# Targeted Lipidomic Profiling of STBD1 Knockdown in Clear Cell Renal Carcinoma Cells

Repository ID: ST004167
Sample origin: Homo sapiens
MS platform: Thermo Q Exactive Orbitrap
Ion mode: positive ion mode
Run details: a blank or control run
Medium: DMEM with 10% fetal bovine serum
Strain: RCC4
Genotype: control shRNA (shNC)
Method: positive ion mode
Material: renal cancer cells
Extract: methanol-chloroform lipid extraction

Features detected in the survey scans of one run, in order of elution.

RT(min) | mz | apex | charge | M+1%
16.41 | 520.539 | 6.6e4 | - | -
16.41 | 628.499 | 4.6e4 | - | -
16.41 | 1034.911 | 3.9e4 | - | -
16.41 | 217.107 | 3.6e4 | - | -
16.41 | 471.452 | 3.5e4 | - | -
16.41 | 485.468 | 3.1e4 | - | -
16.41 | 685.552 | 3.0e4 | - | -
16.41 | 258.279 | 3.0e4 | - | -
16.41 | 517.336 | 2.6e4 | - | -
16.41 | 330.337 | 2.4e4 | - | -
16.44 | 369.352 | 5.8e5 | 1 | 33
16.44 | 815.710 | 4.9e5 | 1 | 58
16.44 | 697.590 | 3.2e5 | 1 | 48
16.44 | 774.879 | 2.9e5 | - | -
16.44 | 785.700 | 2.3e5 | - | -
16.44 | 563.504 | 1.9e5 | - | -
16.44 | 780.744 | 1.9e5 | - | -
16.44 | 226.951 | 1.8e5 | - | -
16.44 | 883.716 | 1.2e5 | - | -
16.44 | 537.488 | 1.1e5 | - | -
16.44 | 884.718 | 1.1e5 | - | -
16.44 | 509.493 | 9.5e4 | - | -
16.44 | 856.774 | 8.6e4 | - | -
16.44 | 589.519 | 7.3e4 | - | -
16.44 | 413.266 | 6.3e4 | - | -
16.44 | 591.535 | 5.6e4 | - | -
16.44 | 229.143 | 4.2e4 | - | -
16.44 | 377.326 | 4.1e4 | - | -
16.44 | 666.507 | 4.1e4 | - | -
16.44 | 228.196 | 4.1e4 | - | -
16.44 | 992.859 | 3.7e4 | - | -
16.44 | 474.285 | 3.5e4 | - | -
16.44 | 699.495 | 3.1e4 | - | -
16.44 | 309.206 | 3.1e4 | - | -
16.47 | 893.757 | 5.5e5 | 1 | 55
16.47 | 1578.427 | 5.1e5 | - | -
16.47 | 1036.927 | 1.3e5 | 1 | 66
16.47 | 857.699 | 8.2e4 | - | -
16.47 | 811.717 | 6.0e4 | - | -
16.47 | 352.897 | 4.1e4 | - | -
